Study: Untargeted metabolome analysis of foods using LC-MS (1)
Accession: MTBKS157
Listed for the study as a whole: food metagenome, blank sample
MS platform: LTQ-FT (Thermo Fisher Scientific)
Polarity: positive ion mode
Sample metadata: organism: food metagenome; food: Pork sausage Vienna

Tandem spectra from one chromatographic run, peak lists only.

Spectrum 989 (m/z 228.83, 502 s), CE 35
| m/z | rel. int. |
|---|---|
| 129.0186 | 63 |
| 165.1516 | 70 |
| 169.9205 | 46 |
| 209.2374 | 31 |
| 218.2273 | 58 |
| 223.0241 | 999 |

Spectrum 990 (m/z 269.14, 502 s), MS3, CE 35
| m/z | rel. int. |
|---|---|
| 184.3854 | 46 |
| 212.0524 | 344 |
| 213.0413 | 999 |
| 252.3400 | 52 |

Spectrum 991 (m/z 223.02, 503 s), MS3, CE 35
| m/z | rel. int. |
|---|---|
| 83.9432 | 46 |
| 129.0296 | 97 |
| 147.5961 | 59 |
| 161.5604 | 49 |
| 164.1920 | 44 |
| 170.2354 | 30 |
| 200.0544 | 100 |
| 201.0352 | 71 |
| 207.9267 | 103 |
| 210.6103 | 54 |
| 211.6174 | 224 |
| 217.1572 | 999 |

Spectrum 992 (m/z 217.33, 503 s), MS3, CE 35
| m/z | rel. int. |
|---|---|
| 72.0565 | 216 |
| 83.7914 | 181 |
| 128.7305 | 347 |
| 155.2699 | 42 |
| 165.2040 | 539 |
| 189.7565 | 66 |
| 195.8552 | 796 |
| 205.0626 | 47 |
| 207.8090 | 999 |
| 211.2732 | 312 |

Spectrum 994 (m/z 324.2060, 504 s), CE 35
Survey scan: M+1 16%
| m/z | rel. int. |
|---|---|
| 268.1071 | 999 |

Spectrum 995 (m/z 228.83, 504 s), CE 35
| m/z | rel. int. |
|---|---|
| 129.0428 | 40 |
| 165.1366 | 68 |
| 211.1899 | 36 |
| 217.2735 | 90 |
| 218.1025 | 45 |
| 223.1552 | 999 |

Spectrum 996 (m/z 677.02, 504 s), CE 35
| m/z | rel. int. |
|---|---|
| 176.8447 | 429 |
| 423.8593 | 999 |
| 658.9512 | 775 |

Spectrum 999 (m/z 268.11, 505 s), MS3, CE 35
| m/z | rel. int. |
|---|---|
| 212.0465 | 999 |
| 252.2983 | 57 |

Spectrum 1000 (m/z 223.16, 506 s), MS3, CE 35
| m/z | rel. int. |
|---|---|
| 83.6698 | 76 |
| 129.1148 | 55 |
| 147.5590 | 89 |
| 173.6228 | 51 |
| 189.7748 | 58 |
| 200.0697 | 78 |
| 202.1794 | 31 |
| 211.8176 | 385 |
| 217.1298 | 999 |
| 217.8845 | 191 |

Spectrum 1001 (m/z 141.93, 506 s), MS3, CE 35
| m/z | rel. int. |
|---|---|
| 97.8877 | 999 |

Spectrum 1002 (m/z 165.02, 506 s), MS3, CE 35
| m/z | rel. int. |
|---|---|
| 110.9648 | 62 |
| 129.1400 | 80 |
| 146.8619 | 999 |

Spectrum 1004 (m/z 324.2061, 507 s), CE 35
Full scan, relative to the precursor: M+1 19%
| m/z | rel. int. |
|---|---|
| 268.2099 | 999 |

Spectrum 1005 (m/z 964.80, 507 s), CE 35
| m/z | rel. int. |
|---|---|
| 836.8639 | 999 |

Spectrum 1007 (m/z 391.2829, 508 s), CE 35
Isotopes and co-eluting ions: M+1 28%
| m/z | rel. int. |
|---|---|
| 148.8385 | 479 |
| 150.0653 | 423 |
| 167.0808 | 170 |
| 167.9323 | 332 |
| 193.1144 | 55 |
| 261.3100 | 699 |
| 262.2086 | 45 |
| 280.1406 | 999 |
| 345.8997 | 135 |

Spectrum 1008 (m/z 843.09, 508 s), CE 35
| m/z | rel. int. |
|---|---|
| 547.3666 | 185 |
| 745.6508 | 182 |
| 753.6750 | 814 |
| 769.4702 | 474 |
| 783.5809 | 181 |
| 796.6671 | 426 |
| 807.3266 | 999 |

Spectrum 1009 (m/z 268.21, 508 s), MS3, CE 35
| m/z | rel. int. |
|---|---|
| 212.1311 | 999 |
| 252.1590 | 97 |

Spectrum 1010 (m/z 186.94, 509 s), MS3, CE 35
| m/z | rel. int. |
|---|---|
| 96.8775 | 101 |
| 114.7311 | 402 |
| 124.9342 | 278 |
| 142.9045 | 679 |
| 145.9127 | 999 |

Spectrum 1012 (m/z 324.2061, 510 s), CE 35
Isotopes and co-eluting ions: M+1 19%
| m/z | rel. int. |
|---|---|
| 268.0897 | 999 |

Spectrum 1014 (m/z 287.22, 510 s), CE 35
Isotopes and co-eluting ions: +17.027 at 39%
| m/z | rel. int. |
|---|---|
| 144.0250 | 175 |
| 158.8346 | 321 |
| 165.0062 | 153 |
| 171.0337 | 185 |
| 174.8372 | 225 |
| 185.0488 | 104 |
| 189.1270 | 129 |
| 198.9278 | 227 |
| 201.0458 | 317 |
| 202.0928 | 819 |
| 220.2394 | 198 |
| 223.0423 | 154 |
| 224.9016 | 532 |
| 263.3102 | 274 |
| 269.0378 | 617 |
| 269.8859 | 244 |
| 275.0311 | 412 |
| 275.6993 | 361 |
| 276.8586 | 238 |
| 277.9099 | 263 |
| 281.1364 | 999 |
| 281.9371 | 282 |

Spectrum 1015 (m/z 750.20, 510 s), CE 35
| m/z | rel. int. |
|---|---|
| 661.7693 | 999 |

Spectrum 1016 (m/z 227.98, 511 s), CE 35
| m/z | rel. int. |
|---|---|
| 120.9845 | 41 |
| 186.9267 | 999 |
| 192.0515 | 51 |
| 210.1439 | 119 |

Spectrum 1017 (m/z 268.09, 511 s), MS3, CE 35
| m/z | rel. int. |
|---|---|
| 212.0115 | 999 |
| 252.1178 | 64 |

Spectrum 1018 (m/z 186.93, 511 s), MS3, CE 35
| m/z | rel. int. |
|---|---|
| 96.9535 | 74 |
| 114.9130 | 359 |
| 124.8558 | 171 |
| 135.8766 | 69 |
| 142.8511 | 517 |
| 145.9557 | 999 |
| 163.6397 | 112 |

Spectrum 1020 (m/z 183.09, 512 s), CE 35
| m/z | rel. int. |
|---|---|
| 128.9603 | 67 |
| 141.8353 | 999 |
| 146.8597 | 332 |
| 164.9908 | 612 |
| 176.8892 | 55 |

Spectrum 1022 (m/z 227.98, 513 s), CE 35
| m/z | rel. int. |
|---|---|
| 169.1445 | 50 |
| 186.8382 | 999 |
| 210.0209 | 33 |

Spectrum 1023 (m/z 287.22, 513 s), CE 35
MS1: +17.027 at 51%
| m/z | rel. int. |
|---|---|
| 125.0584 | 89 |
| 163.1396 | 87 |
| 187.0035 | 87 |
| 198.8402 | 302 |
| 202.0383 | 999 |
| 225.0773 | 56 |
| 251.1975 | 97 |
| 257.2111 | 113 |
| 258.2867 | 194 |
| 265.0374 | 71 |
| 265.9085 | 42 |
| 268.9964 | 209 |
| 269.8714 | 79 |
| 278.1548 | 47 |
| 281.2256 | 702 |

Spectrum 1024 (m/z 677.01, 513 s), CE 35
| m/z | rel. int. |
|---|---|
| 505.0492 | 999 |
| 634.6346 | 221 |

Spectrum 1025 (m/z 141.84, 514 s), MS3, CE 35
| m/z | rel. int. |
|---|---|
| 97.8934 | 999 |
| 113.7857 | 37 |

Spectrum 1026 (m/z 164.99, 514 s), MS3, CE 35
| m/z | rel. int. |
|---|---|
| 69.0184 | 74 |
| 87.1233 | 83 |
| 90.7617 | 97 |
| 93.6169 | 46 |
| 102.9961 | 85 |
| 128.8421 | 33 |
| 136.8932 | 165 |
| 146.9839 | 999 |

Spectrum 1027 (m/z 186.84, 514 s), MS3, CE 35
| m/z | rel. int. |
|---|---|
| 97.0244 | 36 |
| 114.8674 | 335 |
| 124.8659 | 157 |
| 140.8523 | 35 |
| 142.9655 | 487 |
| 145.8806 | 999 |

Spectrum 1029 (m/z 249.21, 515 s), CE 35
| m/z | rel. int. |
|---|---|
| 117.0115 | 70 |
| 172.9243 | 999 |
| 174.9313 | 61 |
| 191.0522 | 36 |
| 207.9799 | 37 |
| 230.9415 | 160 |
| 237.8010 | 44 |

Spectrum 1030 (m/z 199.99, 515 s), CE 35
| m/z | rel. int. |
|---|---|
| 68.9309 | 47 |
| 108.1438 | 32 |
| 158.8210 | 999 |
| 164.0768 | 144 |
| 182.0752 | 61 |

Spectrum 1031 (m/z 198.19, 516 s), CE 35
| m/z | rel. int. |
|---|---|
| 71.9389 | 62 |
| 78.9726 | 189 |
| 83.8715 | 51 |
| 92.8913 | 137 |
| 94.9642 | 178 |
| 96.9665 | 999 |
| 101.9519 | 62 |
| 106.9380 | 282 |
| 110.9642 | 169 |
| 114.0831 | 171 |
| 123.1026 | 68 |
| 124.9709 | 118 |
| 128.1119 | 128 |
| 139.1233 | 44 |
| 142.1726 | 54 |
| 152.1371 | 207 |
| 156.0595 | 54 |
| 156.8898 | 195 |
| 163.1370 | 118 |
| 170.0604 | 105 |
| 180.0225 | 371 |
| 192.0334 | 463 |

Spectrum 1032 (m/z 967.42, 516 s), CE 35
| m/z | rel. int. |
|---|---|
| 804.6312 | 999 |
| 949.3857 | 654 |

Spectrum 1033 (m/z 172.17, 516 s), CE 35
| m/z | rel. int. |
|---|---|
| 126.1303 | 60 |
| 129.9085 | 45 |
| 130.9320 | 999 |
| 152.1376 | 41 |
| 154.1654 | 118 |
| 165.1798 | 102 |
| 165.9889 | 101 |

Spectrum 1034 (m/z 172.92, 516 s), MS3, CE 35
| m/z | rel. int. |
|---|---|
| 94.0164 | 603 |
| 115.0135 | 761 |
| 117.0799 | 999 |

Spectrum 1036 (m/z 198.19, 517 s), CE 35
| m/z | rel. int. |
|---|---|
| 68.8962 | 103 |
| 70.0242 | 96 |
| 81.0372 | 252 |
| 86.0349 | 145 |
| 93.0168 | 170 |
| 94.9699 | 458 |
| 96.9373 | 459 |
| 106.9178 | 300 |
| 108.9571 | 131 |
| 110.1375 | 90 |
| 111.0015 | 229 |
| 113.9264 | 481 |
| 120.9635 | 612 |
| 124.9173 | 365 |
| 128.1482 | 103 |
| 135.0127 | 197 |
| 152.0038 | 158 |
| 156.8835 | 999 |
| 170.0512 | 86 |
| 180.1714 | 576 |
| 181.1071 | 160 |
| 191.8737 | 522 |

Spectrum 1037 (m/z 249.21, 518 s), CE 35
| m/z | rel. int. |
|---|---|
| 114.9303 | 189 |
| 116.9326 | 140 |
| 173.0033 | 999 |
| 174.8090 | 179 |
| 203.2188 | 54 |
| 207.7555 | 31 |
| 230.9154 | 138 |
| 237.2675 | 31 |
| 237.9263 | 34 |

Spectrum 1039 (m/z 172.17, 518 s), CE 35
| m/z | rel. int. |
|---|---|
| 84.0812 | 163 |
| 103.0835 | 49 |
| 112.9726 | 222 |
| 114.0906 | 62 |
| 124.9484 | 33 |
| 125.9840 | 156 |
| 129.0468 | 36 |
| 131.9271 | 78 |
| 143.8876 | 56 |
| 151.1803 | 70 |
| 151.8423 | 54 |
| 154.0608 | 999 |
| 155.9014 | 142 |
| 157.0959 | 599 |
| 160.8836 | 376 |

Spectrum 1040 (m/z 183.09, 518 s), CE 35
| m/z | rel. int. |
|---|---|
| 129.0072 | 96 |
| 141.8215 | 999 |
| 146.8709 | 335 |
| 165.0020 | 815 |
| 170.0750 | 41 |

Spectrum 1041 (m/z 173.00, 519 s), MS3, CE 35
| m/z | rel. int. |
|---|---|
| 58.7346 | 84 |
| 69.0189 | 439 |
| 100.8240 | 309 |
| 114.8419 | 611 |
| 116.8953 | 999 |

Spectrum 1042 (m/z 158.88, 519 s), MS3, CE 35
| m/z | rel. int. |
|---|---|
| 96.8575 | 999 |
| 100.7880 | 93 |
| 112.8857 | 182 |
| 114.9647 | 52 |
| 117.9827 | 58 |
| 140.5526 | 99 |

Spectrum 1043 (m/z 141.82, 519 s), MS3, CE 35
| m/z | rel. int. |
|---|---|
| 97.9107 | 999 |
| 113.9169 | 33 |

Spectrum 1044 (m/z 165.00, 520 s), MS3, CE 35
| m/z | rel. int. |
|---|---|
| 91.0157 | 71 |
| 129.0164 | 240 |
| 146.9617 | 999 |

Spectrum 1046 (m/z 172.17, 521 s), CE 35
| m/z | rel. int. |
|---|---|
| 83.9072 | 50 |
| 130.9249 | 999 |
| 152.9241 | 98 |
| 154.1865 | 153 |
| 154.8233 | 82 |
| 156.0825 | 62 |
| 162.9256 | 38 |

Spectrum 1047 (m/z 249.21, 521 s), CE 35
| m/z | rel. int. |
|---|---|
| 101.0056 | 71 |
| 115.0265 | 241 |
| 117.0744 | 48 |
| 173.0393 | 999 |
| 189.1515 | 69 |
| 207.8792 | 50 |
| 216.7681 | 42 |
| 231.0057 | 227 |

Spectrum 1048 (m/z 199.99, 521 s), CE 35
| m/z | rel. int. |
|---|---|
| 158.8534 | 999 |
| 182.1390 | 60 |
| 194.0766 | 132 |

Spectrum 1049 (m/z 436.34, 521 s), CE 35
| m/z | rel. int. |
|---|---|
| 149.0167 | 31 |
| 390.9575 | 999 |
| 395.9262 | 99 |
| 411.7141 | 137 |

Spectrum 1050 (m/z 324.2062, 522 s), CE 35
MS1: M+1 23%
| m/z | rel. int. |
|---|---|
| 268.1939 | 209 |
| 269.2330 | 999 |

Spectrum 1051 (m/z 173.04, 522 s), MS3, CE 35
| m/z | rel. int. |
|---|---|
| 58.7538 | 163 |
| 100.8998 | 338 |
| 115.0714 | 244 |
| 116.7740 | 999 |

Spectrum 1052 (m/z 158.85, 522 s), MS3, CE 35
| m/z | rel. int. |
|---|---|
| 96.8121 | 999 |
| 112.6804 | 302 |
| 114.8701 | 123 |
| 116.7930 | 79 |
| 129.9836 | 64 |

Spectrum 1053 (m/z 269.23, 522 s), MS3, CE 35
| m/z | rel. int. |
|---|---|
| 183.3277 | 35 |
| 212.0479 | 441 |
| 213.0299 | 999 |
| 253.2541 | 54 |

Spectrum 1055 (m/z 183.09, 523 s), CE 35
| m/z | rel. int. |
|---|---|
| 128.9632 | 68 |
| 138.8216 | 46 |
| 141.8232 | 999 |
| 146.8865 | 381 |
| 159.8043 | 34 |
| 164.9339 | 816 |

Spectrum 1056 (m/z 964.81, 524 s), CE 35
| m/z | rel. int. |
|---|---|
| 526.4343 | 999 |

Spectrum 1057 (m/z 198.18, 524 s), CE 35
| m/z | rel. int. |
|---|---|
| 71.8969 | 186 |
| 80.9622 | 191 |
| 82.9222 | 869 |
| 92.9350 | 178 |
| 95.0507 | 582 |
| 96.0989 | 158 |
| 96.9586 | 459 |
| 99.9667 | 357 |
| 107.0130 | 566 |
| 114.0030 | 261 |
| 121.0652 | 627 |
| 122.9208 | 227 |
| 124.0194 | 186 |
| 124.9211 | 391 |
| 128.0527 | 403 |
| 137.9731 | 244 |
| 139.1170 | 126 |
| 152.0038 | 343 |
| 156.9080 | 922 |
| 163.1919 | 382 |
| 169.8952 | 168 |
| 179.9823 | 999 |

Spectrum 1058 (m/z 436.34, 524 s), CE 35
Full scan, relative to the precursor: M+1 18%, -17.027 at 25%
| m/z | rel. int. |
|---|---|
| 149.0589 | 35 |
| 274.2778 | 48 |
| 382.3700 | 45 |
| 391.0475 | 999 |
| 393.7503 | 31 |
| 412.8284 | 37 |

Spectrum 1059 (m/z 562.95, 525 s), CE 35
| m/z | rel. int. |
|---|---|
| 344.0395 | 904 |
| 347.0961 | 365 |
| 393.1227 | 663 |
| 502.1928 | 405 |
| 506.0407 | 675 |
| 510.8157 | 662 |
| 517.2140 | 490 |
| 539.3294 | 999 |

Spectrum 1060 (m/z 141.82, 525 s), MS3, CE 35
| m/z | rel. int. |
|---|---|
| 97.8580 | 999 |
| 113.9104 | 47 |

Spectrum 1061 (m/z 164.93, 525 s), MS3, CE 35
| m/z | rel. int. |
|---|---|
| 128.9582 | 251 |
| 131.4275 | 57 |
| 136.8560 | 72 |
| 146.8703 | 999 |

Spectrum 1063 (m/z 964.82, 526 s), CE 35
| m/z | rel. int. |
|---|---|
| 329.3751 | 759 |
| 527.3896 | 999 |
